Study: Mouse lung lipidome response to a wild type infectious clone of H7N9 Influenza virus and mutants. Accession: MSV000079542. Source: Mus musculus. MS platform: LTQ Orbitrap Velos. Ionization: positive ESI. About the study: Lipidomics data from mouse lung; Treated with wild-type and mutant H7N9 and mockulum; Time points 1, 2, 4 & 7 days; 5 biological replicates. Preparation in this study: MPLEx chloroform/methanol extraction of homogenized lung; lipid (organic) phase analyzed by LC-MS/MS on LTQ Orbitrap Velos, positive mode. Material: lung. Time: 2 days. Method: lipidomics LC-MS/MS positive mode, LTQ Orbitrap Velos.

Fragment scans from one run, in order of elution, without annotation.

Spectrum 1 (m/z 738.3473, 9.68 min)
720.4304 10
706.3142 18
553.5330 17
274.0787 100
173.1067 11

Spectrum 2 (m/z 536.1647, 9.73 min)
415.0366 47
359.0284 15
344.9762 24
341.0181 10
326.9654 6
299.0618 100
281.0511 80
239.0948 7
225.0424 4
223.0634 10
221.0841 11
167.0554 13
149.0448 57
147.0656 6

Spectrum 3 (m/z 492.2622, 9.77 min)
447.2056 100
391.1431 12
353.1872 19

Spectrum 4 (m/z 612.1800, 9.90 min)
417.0333 12
402.9833 13
357.0675 100
356.0703 38
355.0694 57
301.0583 12
299.0605 14
287.0068 20
286.0104 8
285.0096 27
283.0477 10
281.0505 14
239.0942 15
223.0804 9
222.0842 7
221.0839 29
195.0413 10
149.0446 22

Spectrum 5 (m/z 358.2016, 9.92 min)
299.2210 100
209.2059 13
197.1898 25
178.9008 11
149.0239 16
126.0038 11
97.0667 14

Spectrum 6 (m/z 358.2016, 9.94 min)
341.2249 9
340.2417 9
313.1083 100
299.2028 12
295.1402 13

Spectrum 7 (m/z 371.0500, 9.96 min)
355.0299 62
353.1488 27
328.9772 53
326.2235 9
325.1568 6
315.1302 32
312.1405 10
311.1050 38
295.1460 7
268.2681 8
259.1097 100
241.1174 35
209.2637 6
194.9555 8
146.9330 25
129.0474 34
111.0837 6
85.0077 6

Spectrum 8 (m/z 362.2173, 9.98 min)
346.2813 10
345.2757 44
331.3391 4
327.3079 6
318.2775 5
317.3647 6
303.1869 6
300.2449 5
281.0490 4
265.1980 14
247.0532 100
195.1716 5
149.0342 14
99.0783 45

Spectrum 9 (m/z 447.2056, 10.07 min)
431.2046 52
429.3669 10
391.1504 100
354.1673 4
353.1984 61
311.3313 18
307.2343 18
289.0625 64
273.1797 14
149.0638 5
141.0957 48
99.0906 8

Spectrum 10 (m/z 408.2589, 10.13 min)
391.3603 18
390.3008 53
363.2448 100
350.1922 5
345.1657 32
334.2249 8
329.1964 6
311.2098 5
295.2137 4
278.2440 8
139.1047 8
123.0854 10
113.0572 7
99.1101 10
97.1282 6

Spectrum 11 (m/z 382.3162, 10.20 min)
365.2858 38
364.2693 31
346.1923 10
337.2409 50
323.1013 5
322.2578 10
320.1684 4
319.2409 12
175.0363 65
103.0432 100

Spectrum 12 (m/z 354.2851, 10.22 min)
337.3106 33
336.3155 12
309.1815 9
267.0571 6
175.0703 71
103.0633 100

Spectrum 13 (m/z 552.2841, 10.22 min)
451.1641 100
433.1537 13
395.1013 25
387.1933 18
331.1304 6

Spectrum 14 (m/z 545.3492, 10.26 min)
536.5230 17
530.1267 13
528.1861 36
527.2827 90
510.2549 23
500.3211 100
489.2579 17
487.2824 31
485.4462 34
484.0298 17
482.3490 34
465.9245 14
464.4053 26
454.5021 18
440.2852 12
399.2541 12
374.2438 13
243.0800 12

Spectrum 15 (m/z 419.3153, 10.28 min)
410.8611 8
402.3555 11
401.3814 52
383.3053 8
374.3278 18
361.2701 7
356.3215 25
355.4311 7
320.0977 5
293.2363 66
275.1462 97
265.2597 11
237.2740 9
183.0217 14
155.0407 5
149.0447 19
127.0446 100
100.1378 5

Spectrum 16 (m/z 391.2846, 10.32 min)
373.3097 5
279.1244 100
261.0468 23
167.0203 20
148.9750 94
113.0695 32

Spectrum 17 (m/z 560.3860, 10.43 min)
551.4323 14
543.3322 55
542.3409 100
515.5333 59
514.7980 23
513.5176 10
502.4190 10
500.1708 21
497.3558 53
487.3056 16
485.2987 11
479.3094 21
469.3887 9
462.3134 14
461.3415 37
443.3591 12
417.3587 10
181.2004 10

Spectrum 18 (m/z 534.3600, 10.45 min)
534.3608 32
489.3035 79
488.2990 10
433.2404 100
432.2378 45
431.2349 5
377.1780 45
376.1752 35
375.1722 8

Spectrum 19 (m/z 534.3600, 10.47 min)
489.3119 100
488.2764 18
433.2157 19
432.2360 7

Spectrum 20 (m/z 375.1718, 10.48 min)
375.1724 44
319.1096 100
263.0468 62

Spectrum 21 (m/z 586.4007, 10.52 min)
569.4244 39
568.3509 32
556.9481 5
551.2456 12
545.4120 9
542.0560 5
541.3925 36
526.3741 10
525.7606 5
523.4781 37
510.3095 6
505.3570 16
487.3255 100
486.6677 5
469.4726 5
432.3290 6
431.3572 13
345.3560 5

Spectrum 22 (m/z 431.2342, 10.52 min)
375.1722 87
361.0261 7
343.0159 5
319.1095 53
263.0472 8
210.9495 9
208.9529 22
98.9843 100

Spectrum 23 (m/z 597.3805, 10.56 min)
580.0611 32
579.1412 40
567.2777 14
553.9006 20
552.4338 21
542.3222 16
541.1287 100
539.5177 37
537.3156 12
534.2871 34
524.4251 8
521.5388 21
515.1818 16
472.8840 9
456.1197 8
454.5320 9
433.2057 12
355.2001 9

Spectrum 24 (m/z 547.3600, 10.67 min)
547.3663 11
538.5662 8
530.3685 4
529.4421 22
515.3598 7
505.2633 4
502.3008 100
501.4257 9
489.4531 5
488.3749 10
487.4507 15
484.4488 6
449.3387 4
442.3504 7
406.6832 4
362.1974 10

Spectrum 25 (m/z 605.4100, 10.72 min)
547.3483 100
546.4604 20

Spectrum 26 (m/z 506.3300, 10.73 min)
489.3035 27
461.2213 100
433.2407 41
432.2383 12
377.1784 23
376.1753 15
353.1881 6

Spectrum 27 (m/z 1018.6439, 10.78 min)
1001.9235 30
1000.7073 100
957.1438 15
955.5846 47
931.7200 22
879.8010 10
878.6689 22
846.8048 27
770.2937 6
733.0497 13
689.3080 10
683.5365 30
578.1188 13
575.0410 14
532.3593 79
531.2371 44
518.3196 7
385.4039 17

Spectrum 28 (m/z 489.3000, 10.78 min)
433.2400 9
377.1785 100
376.1753 62
375.1734 10
321.1153 18
320.1129 22
319.1096 7

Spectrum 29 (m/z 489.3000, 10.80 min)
433.8585 5
433.2480 100
432.2887 31
377.1966 10
376.1992 7

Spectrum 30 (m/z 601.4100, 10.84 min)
585.3308 17
584.4407 70
583.4691 69
566.6761 30
558.5847 18
557.3522 25
556.2816 39
546.2086 24
545.2308 57
543.3369 100
541.1252 30
538.2324 25
520.3613 19
507.2354 24
503.4753 18
502.2313 36
488.3142 17
341.2435 21

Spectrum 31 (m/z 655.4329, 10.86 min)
637.2761 44
610.5037 18
599.3707 91
597.5871 68
596.5551 12
595.4536 13
581.3594 19
575.1402 14
545.4649 100
483.1585 14
470.4900 36
461.3055 17
369.3681 16
367.2818 12
341.2426 27
313.3665 15
267.3198 12
215.0788 16

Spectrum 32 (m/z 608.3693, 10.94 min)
591.3399 89
590.4621 100
563.2241 74
553.2973 38
552.2690 34
550.5502 23
549.2104 25
548.3235 23
545.3499 50
535.2706 35
534.3927 32
510.4882 51
507.3139 63
478.2673 26
465.3927 17
423.2599 28
265.1964 16
248.2102 27

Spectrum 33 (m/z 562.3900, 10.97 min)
553.5928 10
545.3076 24
544.3773 40
527.2871 6
517.2773 100
506.1423 5
503.3068 6
499.3234 29
489.5010 16
488.3375 6
487.4433 28
474.4613 10
461.2756 9
433.2638 6
431.1945 6
404.7308 7
384.1761 7
341.2876 5

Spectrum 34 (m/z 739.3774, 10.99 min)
722.1119 31
721.3135 71
694.4515 47
681.4543 59
679.4498 52
676.4303 59
665.2175 29
653.3621 34
640.5701 36
622.2511 32
615.7630 37
607.3723 41
568.3990 41
554.5635 100
551.2342 31
545.3963 82
507.4443 38
253.0434 28

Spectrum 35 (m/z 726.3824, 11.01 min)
724.5254 100
717.6294 60
708.4349 60
685.3212 58
682.6674 36
681.4019 81
671.2466 36
666.4543 62
663.3098 49
628.6338 85
594.3679 35
585.6600 51
565.3711 66
541.4708 54
540.4656 37
365.1785 41
364.2856 63
240.2413 51

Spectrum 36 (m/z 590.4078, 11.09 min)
581.8718 55
573.4579 71
572.4483 100
549.3492 43
547.2426 15
546.3417 34
545.1876 97
534.2682 23
533.3477 28
532.1862 20
531.1829 17
530.3864 33
527.2346 65
503.2674 17
492.0145 19
485.4145 31
433.3353 25
403.2514 29

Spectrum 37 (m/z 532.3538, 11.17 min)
532.3548 5
487.2973 28
431.2348 79
375.1723 100
319.1094 5

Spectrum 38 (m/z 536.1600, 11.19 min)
503.1100 7
491.3078 6
490.3108 5
435.2458 8
434.2451 8
415.0370 59
378.1803 8
377.1776 5
359.0294 14
344.9763 16
341.0183 14
299.0617 100
281.0512 85
239.0957 5
223.0629 11
221.0844 12
167.0557 9
149.0448 50

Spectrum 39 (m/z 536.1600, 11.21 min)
519.7567 5
519.0822 100
503.0699 31
491.3604 11
490.3200 18
280.9896 20

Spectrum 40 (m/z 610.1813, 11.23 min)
418.9952 17
415.0352 7
400.9845 28
355.0698 95
344.9763 14
326.9641 4
299.0617 39
285.0096 100
281.0511 33
268.9792 6
266.9988 14
239.0948 27
225.0424 9
221.0841 53
167.0553 9
149.0448 42

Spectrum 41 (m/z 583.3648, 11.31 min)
545.3364 7
482.1775 100
481.1735 30
471.3727 6
426.1166 35
425.1123 26
318.1753 5
270.7052 4
195.0408 7
139.9351 6
93.8791 5

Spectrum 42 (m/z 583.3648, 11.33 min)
565.1780 25
538.4321 9
527.2699 25
526.2900 5
525.3271 9
523.2623 5
520.4559 4
482.1429 100
481.1964 38
462.3592 4

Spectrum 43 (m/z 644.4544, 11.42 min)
636.0667 14
627.3934 100
626.4493 56
599.4643 33
598.7438 9
586.6046 15
581.5131 33
563.5182 11
545.6167 10
487.3336 11
465.2437 12
464.2318 98
463.3240 26
459.4089 9
402.2217 8
401.4419 9
383.2863 12
283.1199 20

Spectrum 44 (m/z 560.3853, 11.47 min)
560.3909 18
543.2740 39
542.2349 47
515.3065 100
504.1917 13
500.2699 15
497.2066 66
487.3968 54
479.3730 20
441.1571 8
409.3716 8
382.4257 14
371.2917 10
368.2796 8
354.1605 9
342.1052 15
319.3211 8
276.9827 10

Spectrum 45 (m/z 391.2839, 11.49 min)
373.2701 9
279.0886 100
260.9904 26
166.9649 24
148.9455 98
113.0603 44
71.0721 13

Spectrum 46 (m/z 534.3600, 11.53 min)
534.3613 11
489.3036 43
488.3033 4
433.2401 99
432.2382 42
431.2314 5
377.1784 100
376.1755 75
375.1713 19

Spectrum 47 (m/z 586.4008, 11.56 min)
578.1911 5
569.4026 93
568.2173 19
545.2059 15
541.3516 26
527.4150 4
526.2857 16
523.4052 23
505.3389 14
487.2890 100
453.3983 5
435.3633 12
431.2697 21
362.2590 5
289.2147 5
281.3428 4
201.1465 6

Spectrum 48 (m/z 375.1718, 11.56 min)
375.1720 52
319.1093 100
263.0466 51

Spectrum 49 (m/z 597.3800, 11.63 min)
580.2844 35
579.4338 100
556.4020 13
555.3639 12
552.2474 71
551.2105 19
549.5796 18
537.1293 19
534.4140 33
523.4902 15
516.3109 23
506.3194 19
505.2029 12
454.3388 20
398.2139 17
395.2980 13
357.3228 13
356.3005 22

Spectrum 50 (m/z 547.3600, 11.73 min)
530.4030 10
529.3055 43
528.3871 4
502.2244 100
489.3182 6
488.3244 6
487.3497 6
442.2245 7
405.3612 6
362.3158 12

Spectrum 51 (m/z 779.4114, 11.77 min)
647.4196 5
332.2028 5
331.1920 100
187.0834 12
185.0518 18

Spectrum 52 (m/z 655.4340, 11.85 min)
637.3854 12
627.4698 5
623.3926 4
610.4257 9
600.3707 7
599.2885 100
597.3269 35
592.4641 6
545.3110 79
543.2570 13
525.4125 5
470.4547 6
469.7018 4
371.3095 7
369.3656 6
341.3390 6

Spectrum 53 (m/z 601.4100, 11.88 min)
584.4348 78
583.3219 25
557.3074 18
556.3292 44
545.2921 25
543.3432 22
542.6100 14
527.3812 16
510.2962 16
509.2246 80
502.4341 18
452.2280 100
451.3166 28
450.1931 38
449.2009 10
405.2701 21
395.2591 10
324.3521 11

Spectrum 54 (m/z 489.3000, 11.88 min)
433.2416 9
377.1780 100
376.1752 59
375.1700 11
321.1147 22
320.1122 18

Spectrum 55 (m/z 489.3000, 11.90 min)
433.2512 100
432.2754 30
377.1915 11
376.1912 6

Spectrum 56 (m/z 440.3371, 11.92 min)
423.2826 100
422.1846 31
399.0051 18
395.4100 74
382.1805 9
381.2148 10
377.3879 41
363.2957 13
359.3097 9
341.3543 9
321.3552 14
279.2935 7
243.2772 13
237.2103 15
219.2704 47
159.1498 7
145.0429 18
137.1670 9

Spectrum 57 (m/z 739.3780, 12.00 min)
722.3464 53
721.4607 100
707.4791 38
703.6000 57
681.3550 31
679.4797 39
663.5757 30
657.3899 31
652.5103 52
650.0948 31
641.6173 49
579.2677 33
554.4180 83
545.4065 65
531.4191 35
448.0021 47
437.2402 31
253.2496 55

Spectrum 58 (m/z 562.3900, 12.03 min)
545.4368 23
544.5298 37
527.3517 8
517.3239 100
515.0190 8
504.3549 18
503.2818 10
502.1234 7
499.3377 27
489.3659 10
487.3628 51
486.5163 9
481.3553 10
476.1210 9
465.1302 9
449.3268 17
431.4464 8
327.1084 9

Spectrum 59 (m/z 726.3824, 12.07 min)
724.4857 18
709.4044 29
708.5944 100
685.1395 21
681.2777 16
670.9417 18
663.5314 20
638.4067 17
628.5435 26
559.4551 14
541.5934 24
536.4890 17
532.3842 17
447.4200 14
395.9644 18
388.2238 16
363.2253 14
362.1393 14

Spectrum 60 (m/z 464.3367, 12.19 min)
447.1164 100
446.2906 32
434.2779 4
433.2069 6
419.2823 40
409.2029 14
408.1567 94
405.3188 5
401.2300 11
387.3086 14
383.2719 9
298.1832 22
297.1604 12
258.1342 5
243.2017 21
219.2412 5
215.1830 4
145.0952 7

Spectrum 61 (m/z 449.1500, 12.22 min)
433.1174 5
431.2438 18
393.0715 100
313.2454 49
242.9779 8

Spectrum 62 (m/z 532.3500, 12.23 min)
532.3544 5
487.2970 27
431.2347 77
375.1722 100
319.1096 4

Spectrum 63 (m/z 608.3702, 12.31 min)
591.4255 100
590.4956 83
580.6359 23
563.2184 28
553.3173 61
552.5569 45
550.3630 16
549.3187 20
547.3423 48
545.4591 34
535.2043 26
518.6573 14
507.1740 44
503.3462 19
496.5750 18
423.4103 38
364.3351 14
335.3256 15

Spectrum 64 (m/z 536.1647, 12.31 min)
448.1113 5
435.2470 13
434.2444 8
415.0367 33
379.1807 10
378.1826 14
359.0244 8
344.9753 15
341.0232 11
299.0614 100
281.0510 74
222.0515 6
221.0845 13
209.9880 6
168.9814 6
167.0545 11
149.0447 47
97.0358 6

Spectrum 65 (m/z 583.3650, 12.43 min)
575.0036 15
566.2173 26
565.3068 99
547.3730 17
538.1960 49
527.2147 52
525.2678 100
524.3185 17
521.4216 14
520.3792 70
507.7952 28
502.4765 24
484.4673 27
482.1741 16
440.3762 13
339.2332 13
316.0423 13
309.1476 11

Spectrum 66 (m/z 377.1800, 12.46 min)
377.1784 87
321.1151 100
320.1127 36
265.0520 28
264.0498 22
263.0465 6

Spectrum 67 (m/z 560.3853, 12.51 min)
551.8831 15
543.4241 28
542.4554 56
530.5509 11
515.4065 69
501.4153 17
496.9143 39
487.4353 100
461.4745 12
361.2986 17
342.1927 14
322.0641 14
311.1498 14
297.2051 12
270.0083 18
258.1760 13
233.2147 21
129.1007 13

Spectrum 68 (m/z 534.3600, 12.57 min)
534.3606 8
489.3033 44
488.2994 6
433.2406 100
432.2375 48
431.2334 8
377.1785 95
376.1755 79
375.1710 20

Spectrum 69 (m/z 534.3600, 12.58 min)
489.3289 100
488.3504 32
433.2657 18
432.2618 11

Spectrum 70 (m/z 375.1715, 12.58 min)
375.1723 54
319.1096 100
263.0468 52

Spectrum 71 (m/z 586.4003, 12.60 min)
569.4761 20
568.3601 4
545.4064 8
526.4647 24
523.4606 10
487.3065 100

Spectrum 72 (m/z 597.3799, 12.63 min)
580.2957 29
579.4533 67
578.4954 18
561.7703 31
554.4809 44
552.4444 100
541.2693 57
534.3708 31
531.5544 25
515.2928 22
500.4042 20
494.0716 18
481.2971 16
478.4211 18
449.1523 32
394.0288 17
357.1376 25
342.2898 18

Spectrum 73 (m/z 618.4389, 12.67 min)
601.4255 7
600.3405 34
574.5525 6
573.3958 100
560.4130 23
559.6270 4
558.6201 7
555.3903 7
546.4830 8
519.4286 9
502.2763 4
487.0010 7
291.2897 8
266.3047 6
132.0640 26
131.1194 5

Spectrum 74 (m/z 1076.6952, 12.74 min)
1059.9478 9
1058.8729 22
1052.6508 11
1047.0635 14
1033.7046 19
1032.3457 14
1031.6530 100
1030.7864 43
1015.7357 21
1003.0746 13
979.3595 11
974.5284 18
942.2859 21
882.6930 22
777.1904 18
700.3535 16
678.6029 9
663.4312 13
